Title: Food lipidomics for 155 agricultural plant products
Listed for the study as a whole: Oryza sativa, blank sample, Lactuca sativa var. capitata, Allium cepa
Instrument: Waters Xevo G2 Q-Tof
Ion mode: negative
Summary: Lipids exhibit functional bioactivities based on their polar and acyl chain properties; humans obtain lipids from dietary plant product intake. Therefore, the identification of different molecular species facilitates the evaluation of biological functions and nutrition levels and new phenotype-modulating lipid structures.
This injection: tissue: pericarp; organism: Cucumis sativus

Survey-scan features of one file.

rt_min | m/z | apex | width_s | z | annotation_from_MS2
3.23 | 853.4935 | 7.3e3 | 4 | 1 |
3.23 | 834.5564 | 6.2e3 | 5 | 1 |
3.23 | 607.4233 | 2.6e3 | 4 | 1 |
3.23 | 788.4769 | 8.6e2 | 4 | 1 |
3.25 | 818.5600 | 9.0e2 | 8 | 1 |
3.26 | 872.5767 | 8.4e2 | 5 | - |
3.28 | 619.4244 | 2.2e4 | 4 | 1 |
3.29 | 609.3955 | 4.3e3 | 4 | 1 |
3.31 | 813.4869 | 2.2e3 | 4 | 1 |
3.31 | 636.4077 | 7.6e2 | 6 | - |
3.33 | 736.4970 | 5.5e3 | 4 | 1 |
3.34 | 765.4738 | 4.3e3 | 5 | - |
3.34 | 100.9332 | 1.6e3 | 26 | 1 |
3.34 | 633.4437 | 8.9e2 | 4 | 1 |
3.34 | 109.0401 | 8.0e2 | 28 | - |
3.35 | 283.2654 | 1.2e4 | 4 | 1 |
3.35 | 611.4091 | 7.3e3 | 4 | 1 |
3.35 | 176.8430 | 1.4e3 | 6 | - |
3.35 | 638.4307 | 1.3e3 | 5 | - |
3.35 | 824.5441 | 8.9e2 | 5 | - |
3.37 | 621.4390 | 3.9e4 | 4 | 1 |
3.39 | 839.5011 | 4.9e4 | 6 | 1 |
3.39 | 801.4899 | 2.0e3 | 5 | - |
3.39 | 771.5195 | 7.6e2 | 5 | - |
3.41 | 967.5656 | 2.7e3 | 4 | 1 |
3.41 | 848.5765 | 1.2e3 | 7 | - |
3.42 | 855.5057 | 1.2e4 | 4 | 1 | PI 36:5, C45H77O13P [M-H]-
3.42 | 635.4546 | 7.7e2 | 11 | - |
3.44 | 197.8087 | 7.8e2 | 4 | - |
3.46 | 827.5029 | 1.2e3 | 2 | 1 |
3.46 | 955.5653 | 8.7e2 | 4 | 1 |
3.48 | 738.5117 | 4.8e3 | 2 | 1 |
3.48 | 865.5165 | 1.5e3 | 3 | 1 |
3.49 | 705.4526 | 3.1e4 | 5 | 1 | *OCC(COP(=O)(O)OC)O* with * = 2 chains, 36:6 in total, C40H67O8P [M-H]-
3.49 | 767.4856 | 1.5e3 | 5 | - |
3.49 | 800.5397 | 1.3e3 | 4 | - |
3.49 | 180.8408 | 9.0e2 | 8 | - |
3.52 | 815.5011 | 2.3e5 | 7 | 1 |
3.52 | 981.5826 | 2.0e5 | 6 | 1 |
3.52 | 935.5766 | 1.2e4 | 6 | 1 |
3.52 | 995.5975 | 5.8e3 | 6 | - |
3.56 | 831.5058 | 4.0e4 | 7 | 1 | PI 34:3, C43H77O13P [M-H]-
3.56 | 999.5747 | 2.9e3 | 7 | - |
3.56 | 971.5529 | 1.7e3 | 7 | 1 |
3.60 | 841.5198 | 1.2e4 | 6 | 1 |
3.60 | 791.5026 | 1.3e3 | 8 | - |
3.62 | 957.5840 | 3.7e3 | 6 | 1 |
3.62 | 836.5413 | 9.9e2 | 8 | - |
3.64 | 743.4897 | 6.8e4 | 4 | 1 | PG 34:3, C40H73O10P [M-H]-
3.64 | 734.4788 | 2.6e4 | 6 | 1 | PE 36:6, C41H70NO8P [M-H]-
3.64 | 805.5152 | 3.1e3 | 10 | 1 |
3.64 | 1489.9939 | 1.8e3 | 12 | - |
3.64 | 1478.9784 | 1.1e3 | 8 | - |
3.69 | 817.5166 | 4.4e4 | 6 | 1 |
3.69 | 707.4678 | 3.9e4 | 6 | 1 | C40H68O8P-
3.69 | 765.5205 | 7.9e2 | 13 | - |
3.73 | 983.5976 | 2.5e4 | 9 | - |
3.73 | 985.6049 | 5.7e3 | 9 | 1 |
3.73 | 798.5342 | 9.0e2 | 11 | - |
3.73 | 997.6077 | 8.9e2 | 10 | - |
3.75 | 100.9339 | 7.8e2 | 22 | - |
3.79 | 820.5360 | 3.3e5 | 6 | - |
3.79 | 758.5463 | 9.7e4 | 8 | - |
3.79 | 822.5378 | 2.5e4 | 8 | - |
3.79 | 836.5234 | 9.3e3 | 8 | 1 |
3.79 | 773.5301 | 8.9e3 | 10 | - |
3.79 | 933.5132 | 3.4e3 | 10 | - |
3.79 | 809.5009 | 2.8e3 | 13 | 1 |
3.79 | 761.5588 | 2.5e3 | 10 | - |
3.79 | 277.2188 | 2.3e3 | 6 | - |
3.82 | 736.4974 | 2.5e4 | 6 | - | PE 36:5, C41H72NO8P [M-H]-
3.82 | 824.5511 | 2.2e4 | 10 | 1 | PC 36:5, C44H78NO8P [M+HCOO]-
3.82 | 745.5069 | 2.0e4 | 8 | 1 | PG 34:2, C40H75O10P [M-H]-
3.82 | 684.4761 | 1.9e4 | 10 | 1 |
3.82 | 843.5360 | 1.4e4 | 8 | 1 |
3.82 | 1458.0052 | 7.1e3 | 8 | - |
3.82 | 1600.0824 | 2.9e3 | 8 | - |
3.82 | 1522.0537 | 2.3e3 | 10 | - |
3.82 | 1461.0379 | 2.0e3 | 6 | - |
3.85 | 684.4736 | 1.9e4 | 20 | 1 |
3.85 | 859.5441 | 3.6e3 | 12 | - |
3.85 | 1367.9456 | 1.1e3 | 6 | - |
3.89 | 959.6037 | 5.7e4 | 8 | - |
3.89 | 709.4858 | 1.3e4 | 8 | 1 | *OCC(COP(=O)(O)OC)O* with * = 2 chains, 36:4 in total, C40H71O8P [M-H]-
3.89 | 961.6088 | 1.1e4 | 8 | 1 |
3.89 | 913.5978 | 3.9e3 | 10 | - |
3.89 | 796.5364 | 2.3e3 | 6 | 1 |
3.89 | 976.5887 | 2.2e3 | 12 | - |
3.89 | 973.6199 | 1.3e3 | 10 | - |
3.91 | 985.6195 | 6.7e3 | 4 | - |
3.95 | 803.5630 | 2.3e3 | 12 | - |
3.95 | 1557.0922 | 1.5e3 | 6 | - |
3.96 | 800.5498 | 7.2e4 | 7 | 1 | PC 34:3, C42H78NO8P [M+HCOO]-
3.96 | 721.5068 | 7.1e4 | 7 | 1 | PG 32:0, C38H75O10P [M-H]-
3.98 | 712.4978 | 7.2e4 | 8 | 1 | PE 34:3, C39H72NO8P [M-H]-
3.98 | 821.5488 | 3.3e4 | 6 | 1 |
3.98 | 1489.0484 | 2.3e3 | 6 | 1 |
3.98 | 1500.0604 | 1.9e3 | 7 | - |
3.98 | 1427.0071 | 1.9e3 | 6 | - |
3.98 | 383.3553 | 1.8e3 | 12 | - |
4.02 | 826.5661 | 1.3e4 | 10 | 1 |
4.02 | 1496.0770 | 7.8e2 | 11 | - |
4.06 | 685.4862 | 3.8e4 | 10 | 1 | C38H70O8P-
4.06 | 747.5238 | 2.4e4 | 8 | 1 | PG 34:1, C40H77O10P [M-H]-
4.06 | 738.5134 | 2.1e4 | 8 | 1 | PE 36:4, C41H74NO8P [M-H]-
4.06 | 861.5575 | 3.7e3 | 6 | - |
4.06 | 785.4147 | 8.6e2 | 7 | - |
4.09 | 961.6174 | 1.1e4 | 10 | 1 |
4.12 | 847.5715 | 1.3e3 | 7 | - |
4.12 | 776.5469 | 1.2e3 | 11 | - |
4.13 | 773.5360 | 1.8e3 | 8 | - |
4.13 | 713.5080 | 1.1e3 | 5 | - |
4.14 | 735.5219 | 3.0e3 | 3 | - |
4.15 | 814.5411 | 4.9e3 | 6 | 1 |
4.15 | 773.5417 | 2.3e3 | 7 | - |
4.15 | 178.8420 | 2.2e3 | 17 | - |
4.15 | 816.5619 | 1.8e3 | 3 | - |
4.15 | 176.8419 | 1.4e3 | 5 | - |
4.15 | 764.5242 | 1.1e3 | 8 | - |
4.15 | 836.5589 | 1.1e3 | 2 | 1 |
4.15 | 158.9761 | 9.0e2 | 20 | - |
4.15 | 792.5345 | 8.0e2 | 8 | - |
4.15 | 819.5531 | 7.8e2 | 9 | - |
4.17 | 797.5470 | 1.8e4 | 5 | 1 |
4.17 | 711.5039 | 5.1e3 | 6 | - |
4.17 | 787.5182 | 4.4e3 | 4 | 1 |
4.17 | 1560.1266 | 1.6e3 | 2 | 1 |
4.17 | 1467.0717 | 1.1e3 | 8 | 1 |
4.17 | 1464.0457 | 8.9e2 | 2 | - |
4.18 | 802.5673 | 4.5e4 | 8 | 1 |
4.18 | 661.4856 | 4.6e3 | 6 | 1 |
4.18 | 1467.0586 | 2.3e3 | 6 | 1 |
4.18 | 1468.0580 | 2.1e3 | 9 | 1 |
4.20 | 714.5137 | 7.4e4 | 6 | 1 | PE 34:2, C39H74NO8P [M-H]-
4.20 | 1472.0832 | 3.0e3 | 7 | 1 |
4.23 | 987.6355 | 1.0e4 | 6 | 1 |
4.23 | 823.5642 | 7.8e3 | 6 | 1 |
4.23 | 1430.0323 | 3.7e3 | 6 | - |
4.23 | 847.5645 | 2.3e3 | 5 | - |
4.23 | 1432.0401 | 1.3e3 | 5 | - |
4.23 | 1493.0852 | 1.1e3 | 5 | - |
4.23 | 941.6198 | 7.6e2 | 8 | - |
4.25 | 813.5344 | 1.1e3 | 5 | - |
4.27 | 687.5013 | 3.6e3 | 5 | 1 |
4.29 | 180.8408 | 1.1e3 | 36 | - |
4.29 | 1465.0498 | 1.0e3 | 8 | - |
4.31 | 749.5386 | 4.6e4 | 7 | 1 | PG 34:0, C40H79O10P [M-H]-
4.31 | 1500.0849 | 6.3e3 | 4 | 1 |
4.31 | 849.4687 | 3.4e3 | 5 | 1 |
4.31 | 1503.1045 | 8.8e2 | 4 | - |
4.32 | 1507.0960 | 1.3e3 | 4 | 1 |
4.32 | 847.5033 | 9.9e2 | 4 | - |
4.32 | 893.4193 | 9.8e2 | 3 | - |
4.34 | 963.6308 | 2.7e3 | 6 | - |
4.34 | 849.5795 | 7.7e2 | 6 | - |
4.38 | 740.5286 | 1.1e4 | 6 | 1 | PE 36:3, C41H76NO8P [M-H]-
4.40 | 828.5814 | 1.3e4 | 7 | 1 |
4.40 | 713.5178 | 6.1e3 | 6 | - | *OCC(COP(=O)(O)OC)O* with * = 2 chains, 36:2 in total, C40H75O8P [M-H]-
4.40 | 801.5614 | 1.8e3 | 6 | - |
4.40 | 766.5455 | 1.3e3 | 5 | 1 |
4.42 | 799.5609 | 5.7e3 | 5 | - |
4.42 | 816.5667 | 2.2e3 | 7 | - |
4.42 | 854.5967 | 7.7e2 | 9 | 1 |
4.43 | 411.3869 | 1.3e3 | 6 | - |
4.44 | 989.6479 | 4.2e3 | 3 | 1 |
4.47 | 969.5139 | 4.5e3 | 9 | - |
4.47 | 716.5283 | 2.9e3 | 6 | 1 |
4.47 | 991.5406 | 1.9e3 | 8 | - |
4.47 | 931.4918 | 9.3e2 | 5 | 1 |
4.47 | 195.8116 | 8.4e2 | 8 | - |
4.49 | 951.5183 | 3.2e5 | 5 | 1 |
4.51 | 965.5319 | 7.5e3 | 7 | 1 |
4.51 | 941.4891 | 2.0e3 | 8 | 1 |
4.51 | 1003.4945 | 1.2e3 | 9 | - |
4.53 | 968.5119 | 6.6e3 | 9 | - |
4.53 | 1065.4971 | 5.7e3 | 8 | 1 |
4.53 | 970.5137 | 2.9e3 | 9 | 1 |
4.53 | 990.5384 | 2.7e3 | 9 | - |
4.53 | 989.5440 | 1.7e3 | 8 | - |
4.53 | 197.8088 | 9.7e2 | 10 | - |
4.53 | 1002.5468 | 9.2e2 | 8 | - |
4.55 | 1020.5217 | 8.1e2 | 8 | - |
4.55 | 1005.5385 | 7.9e2 | 8 | - |
4.57 | 804.5791 | 2.9e3 | 12 | - |
4.58 | 825.5785 | 8.0e3 | 4 | 1 |
4.58 | 842.5674 | 2.6e3 | 5 | 1 |
4.58 | 815.5545 | 2.1e3 | 4 | 1 |
4.58 | 739.5312 | 9.8e2 | 7 | - |
4.60 | 689.5180 | 3.0e3 | 6 | 1 |
4.61 | 805.5847 | 1.0e3 | 14 | - |
4.61 | 814.5798 | 9.3e2 | 4 | - |
4.62 | 742.5449 | 9.9e3 | 5 | 1 |
4.66 | 830.5973 | 1.2e4 | 9 | 1 | PC 36:2, C44H84NO8P [M+HCOO]-
4.66 | 800.5462 | 8.7e2 | 17 | - |
4.67 | 768.5584 | 1.5e3 | 5 | - |
4.67 | 769.5585 | 1.2e3 | 4 | 1 |
4.67 | 820.5612 | 1.2e3 | 9 | - |
4.67 | 847.5893 | 1.1e3 | 8 | - |
4.69 | 368.3638 | 2.2e3 | 4 | - |
4.69 | 100.9348 | 8.2e2 | 12 | - |
4.69 | 367.3612 | 5.2e3 | 4 | - |
4.69 | 581.5299 | 2.6e3 | 5 | 1 |
4.70 | 598.5228 | 1.3e3 | 5 | 1 |
4.75 | 951.5197 | 8.1e3 | 4 | 1 |
4.75 | 774.6048 | 3.1e3 | 5 | 1 |
4.75 | 969.5158 | 1.0e3 | 3 | 1 |
4.76 | 968.5115 | 8.6e2 | 5 | - |
4.78 | 439.4141 | 1.7e3 | 3 | - |
4.79 | 803.5688 | 7.7e2 | 12 | 1 |
4.79 | 439.4199 | 1.4e3 | 4 | - |
4.80 | 768.5592 | 4.6e3 | 5 | 1 |
4.81 | 741.5453 | 8.2e2 | 3 | - |
4.81 | 741.5487 | 1.1e3 | 7 | - |
4.82 | 860.6509 | 5.1e3 | 4 | 1 |
4.82 | 877.6420 | 3.2e3 | 5 | - |
4.82 | 827.5934 | 2.3e3 | 4 | 1 |
4.82 | 814.6476 | 1.8e3 | 4 | 1 |
4.82 | 109.0412 | 9.2e2 | 8 | - |
4.83 | 974.6243 | 1.3e3 | 2 | - |
4.83 | 500.4486 | 8.9e2 | 4 | - |
4.83 | 853.6266 | 8.6e2 | 4 | - |
4.83 | 178.8432 | 2.3e3 | 15 | - |
4.83 | 877.6488 | 2.7e3 | 3 | 1 |
4.83 | 844.5866 | 9.9e2 | 5 | 1 |
4.83 | 912.6192 | 9.8e2 | 3 | 1 |
4.84 | 850.6234 | 3.7e3 | 4 | 1 |
4.88 | 693.4610 | 1.1e3 | 1 | - |
4.89 | 840.5822 | 3.8e3 | 15 | 1 |
4.91 | 776.6182 | 9.4e2 | 4 | 1 |
4.92 | 856.6122 | 1.5e3 | 10 | - |
4.93 | 669.4549 | 1.1e3 | 4 | - |
4.93 | 439.4203 | 7.6e2 | 6 | - |
4.93 | 744.5617 | 9.4e2 | 4 | 1 |
4.94 | 938.5288 | 8.3e2 | 4 | - |
4.95 | 195.8123 | 8.4e2 | 9 | - |
4.95 | 381.3765 | 4.6e3 | 4 | 1 |
4.95 | 450.3562 | 1.5e3 | 5 | - |
4.95 | 842.5887 | 9.1e2 | 10 | - |
4.96 | 935.5251 | 4.7e3 | 5 | 1 |
4.97 | 197.8092 | 9.3e2 | 9 | - |
4.97 | 100.9342 | 1.4e3 | 15 | - |
4.97 | 788.6238 | 8.4e2 | 4 | 1 |
4.98 | 859.6316 | 8.1e2 | 5 | - |
4.98 | 952.5141 | 8.0e2 | 3 | - |
4.99 | 843.6424 | 9.3e2 | 2 | 1 |
4.99 | 997.5245 | 1.2e3 | 12 | 1 |
5.00 | 832.6097 | 1.7e3 | 6 | 1 |
5.00 | 158.9767 | 1.5e3 | 7 | - |
5.01 | 996.7046 | 1.5e3 | 4 | 1 |
5.02 | 996.7163 | 1.6e3 | 3 | 1 |
5.02 | 969.5270 | 1.2e3 | 2 | - |
5.03 | 767.5637 | 3.5e3 | 6 | 1 |
5.04 | 969.5384 | 1.5e3 | 2 | - |
5.05 | 100.9355 | 1.0e3 | 4 | - |
5.05 | 988.6444 | 8.3e2 | 5 | 1 |
5.06 | 828.6606 | 1.1e3 | 3 | 1 |
5.06 | 874.6669 | 2.9e3 | 4 | 1 |
5.06 | 891.6566 | 2.2e3 | 4 | - |
5.06 | 864.6369 | 2.2e3 | 6 | 1 |
5.08 | 841.5897 | 9.0e2 | 1 | - |
5.08 | 770.5750 | 5.2e3 | 5 | 1 |
5.08 | 866.6428 | 9.3e2 | 2 | - |
5.09 | 843.6011 | 1.6e3 | 8 | - |
5.10 | 953.5333 | 3.5e3 | 5 | 1 |
5.11 | 843.5913 | 1.4e3 | 2 | - |
5.11 | 955.5350 | 1.7e3 | 5 | - |
5.14 | 842.5949 | 2.7e3 | 10 | - |
5.14 | 854.5943 | 1.1e3 | 9 | - |
5.14 | 986.5196 | 7.8e2 | 3 | - |
5.14 | 802.5603 | 7.7e2 | 2 | - |
5.15 | 969.5286 | 3.1e3 | 9 | 1 |
5.15 | 195.8129 | 7.8e2 | 2 | - |
5.16 | 669.4591 | 7.8e2 | 8 | - |
5.16 | 609.5599 | 3.1e3 | 4 | 1 |
5.16 | 626.5526 | 1.4e3 | 3 | 1 |
5.16 | 693.4533 | 8.0e2 | 9 | - |
5.16 | 197.8095 | 7.9e2 | 6 | - |
5.16 | 671.4728 | 8.8e2 | 4 | - |
5.17 | 802.6302 | 7.6e2 | 5 | - |
5.19 | 884.5471 | 9.5e2 | 2 | - |
5.20 | 715.5887 | 1.6e3 | 5 | - |
5.20 | 698.5986 | 8.4e2 | 3 | - |
5.21 | 395.3915 | 3.7e4 | 4 | 1 |
5.21 | 178.8433 | 2.2e3 | 15 | - |
5.21 | 791.7867 | 1.2e3 | 3 | - |
5.21 | 180.8407 | 1.2e3 | 13 | - |
5.23 | 1287.9289 | 2.6e4 | 6 | 1 |
5.23 | 927.5083 | 3.6e3 | 7 | 1 |
5.23 | 176.8449 | 1.5e3 | 28 | - |
5.23 | 197.8075 | 1.0e3 | 10 | - |
5.23 | 195.8104 | 7.7e2 | 8 | - |
5.26 | 937.5365 | 4.4e5 | 8 | 1 |
5.26 | 951.5522 | 1.2e4 | 8 | 1 |
5.26 | 954.5311 | 8.1e3 | 10 | 1 |
5.30 | 842.6718 | 2.8e3 | 6 | 1 |
5.30 | 796.5860 | 1.8e3 | 12 | 1 |
5.30 | 988.5647 | 1.5e3 | 9 | - |
5.30 | 987.5571 | 1.4e3 | 10 | - |
5.30 | 957.5309 | 8.4e2 | 7 | - |
5.32 | 888.6810 | 9.1e3 | 8 | 1 |
5.32 | 1051.5124 | 4.3e3 | 10 | 1 |
5.32 | 977.5517 | 2.0e3 | 12 | - |
5.32 | 975.5678 | 1.8e3 | 10 | - |
5.32 | 988.5755 | 1.1e3 | 7 | - |
5.32 | 1002.6545 | 9.7e2 | 8 | 1 |
5.34 | 976.5608 | 2.5e3 | 11 | - |
5.34 | 905.6716 | 2.2e3 | 7 | 1 |
5.36 | 878.6544 | 2.0e3 | 8 | - |
5.36 | 881.6580 | 1.2e3 | 7 | - |
5.36 | 999.5719 | 7.8e2 | 14 | 1 |
5.37 | 879.6417 | 3.8e3 | 6 | 1 |
5.38 | 669.4529 | 9.4e2 | 9 | - |
5.40 | 842.5941 | 9.2e2 | 10 | - |
5.41 | 997.5620 | 1.3e3 | 3 | - |
5.41 | 873.6862 | 9.6e2 | 6 | - |
5.41 | 868.6129 | 2.8e3 | 15 | 1 |
5.41 | 158.9763 | 1.4e3 | 4 | - |
5.42 | 889.6705 | 1.4e3 | 5 | - |
5.42 | 986.6562 | 7.7e2 | 4 | - |
5.44 | 862.6452 | 2.2e3 | 6 | 1 |
5.44 | 861.6430 | 2.1e3 | 5 | - |
5.44 | 682.6069 | 8.1e2 | 5 | 1 |
5.45 | 870.6714 | 9.4e3 | 5 | 1 | C49H92NO11-
5.45 | 887.6601 | 4.3e3 | 5 | 1 |
5.45 | 824.6687 | 2.4e3 | 3 | 1 |
5.45 | 682.5966 | 1.1e3 | 4 | - |
5.46 | 824.6616 | 2.5e3 | 5 | 1 |
5.46 | 984.6493 | 1.5e3 | 5 | 1 |
5.47 | 860.6433 | 4.0e3 | 5 | - |
5.47 | 795.5955 | 3.0e3 | 6 | - |
5.47 | 974.7250 | 1.6e3 | 6 | - |
5.47 | 922.6346 | 1.4e3 | 5 | - |
5.47 | 712.6126 | 1.3e3 | 5 | 1 |
5.51 | 409.4079 | 6.8e3 | 4 | 1 |
5.51 | 796.5946 | 2.3e3 | 8 | - |
5.52 | 856.6917 | 1.8e3 | 5 | - |
5.52 | 902.6978 | 5.4e3 | 5 | 1 |
5.52 | 810.6068 | 2.4e3 | 4 | - |
5.52 | 1016.6791 | 1.1e3 | 6 | - |
5.52 | 1001.7200 | 8.9e2 | 3 | - |
5.52 | 954.6616 | 8.6e2 | 5 | - |
5.53 | 892.6709 | 3.8e3 | 6 | 1 |
5.53 | 995.5786 | 1.2e3 | 4 | 1 |
5.53 | 109.0409 | 7.8e2 | 9 | - |
5.53 | 919.6913 | 3.2e3 | 5 | 1 |
5.54 | 879.6397 | 5.4e3 | 5 | 1 |
5.54 | 857.6881 | 9.4e2 | 3 | - |
5.54 | 1071.7211 | 9.3e2 | 6 | 1 |
5.54 | 1017.6835 | 8.0e2 | 5 | 1 |
5.55 | 798.6060 | 9.2e3 | 6 | 1 | PE 40:2, C45H86NO8P [M-H]-
5.55 | 896.6362 | 1.1e3 | 4 | 1 |
5.55 | 871.6199 | 9.3e2 | 4 | - |
5.55 | 176.8463 | 8.3e2 | 6 | - |
5.59 | 937.5383 | 1.3e4 | 6 | 1 |
5.60 | 954.5301 | 1.5e3 | 6 | 1 |
5.60 | 893.6535 | 9.1e2 | 2 | - |
5.60 | 1052.5186 | 7.7e2 | 3 | 1 |
5.61 | 955.5223 | 9.1e2 | 5 | - |
5.66 | 869.6146 | 8.5e2 | 3 | - |
5.66 | 881.6550 | 1.3e4 | 6 | 1 |
5.66 | 871.6301 | 3.1e3 | 6 | 1 |
5.66 | 637.5908 | 1.4e3 | 5 | - |
5.66 | 898.6495 | 1.1e3 | 6 | 1 |
5.67 | 1053.7321 | 9.7e2 | 4 | 1 |
5.69 | 884.6870 | 1.9e3 | 4 | 1 |
5.69 | 874.6438 | 8.8e2 | 5 | - |
5.69 | 696.6214 | 8.1e2 | 5 | - |
5.70 | 726.6280 | 1.4e4 | 6 | 1 | C43H84NO7-
5.70 | 743.6201 | 7.8e3 | 6 | 1 |
5.70 | 716.5999 | 6.9e3 | 6 | 1 |
5.70 | 680.6226 | 6.5e3 | 5 | 1 | C42H82NO5-
5.70 | 840.6047 | 4.6e3 | 7 | 1 |
5.70 | 765.6467 | 1.1e3 | 5 | 1 |
5.70 | 1025.7354 | 7.6e2 | 7 | 1 |
5.73 | 778.5867 | 8.9e2 | 7 | - |
5.73 | 976.7447 | 7.7e2 | 8 | 1 |
5.75 | 797.6139 | 2.3e3 | 9 | - |
5.76 | 824.6208 | 1.0e4 | 6 | 1 | PE 42:3, C47H88NO8P [M-H]-
5.76 | 870.7096 | 2.2e3 | 6 | 1 |
5.78 | 423.4231 | 2.3e4 | 5 | 1 |
5.78 | 916.7140 | 6.6e3 | 6 | 1 |
5.78 | 906.6851 | 4.5e3 | 6 | 1 |
5.78 | 933.7028 | 3.6e3 | 6 | 1 |
5.78 | 1030.6973 | 1.3e3 | 7 | 1 |
5.78 | 968.6699 | 9.9e2 | 6 | - |
5.78 | 909.6810 | 9.4e2 | 5 | 1 |
5.78 | 180.8409 | 7.8e2 | 14 | - |
5.80 | 1073.7447 | 1.2e3 | 5 | 1 |
5.83 | 812.6239 | 2.6e3 | 7 | 1 |
5.85 | 496.4837 | 1.1e3 | 4 | 1 |
5.85 | 671.4682 | 8.1e2 | 11 | - |
5.85 | 881.6563 | 4.8e3 | 5 | 1 |
5.86 | 898.6489 | 8.4e2 | 5 | 1 |
5.86 | 495.4810 | 2.9e3 | 4 | - |
5.86 | 100.9337 | 1.6e3 | 12 | - |
5.86 | 176.8444 | 9.9e2 | 19 | - |
5.86 | 695.4682 | 9.1e2 | 15 | - |
5.86 | 825.6309 | 1.5e3 | 2 | - |
5.86 | 868.6052 | 8.0e2 | 5 | - |
5.87 | 1080.7470 | 1.6e3 | 4 | 1 |
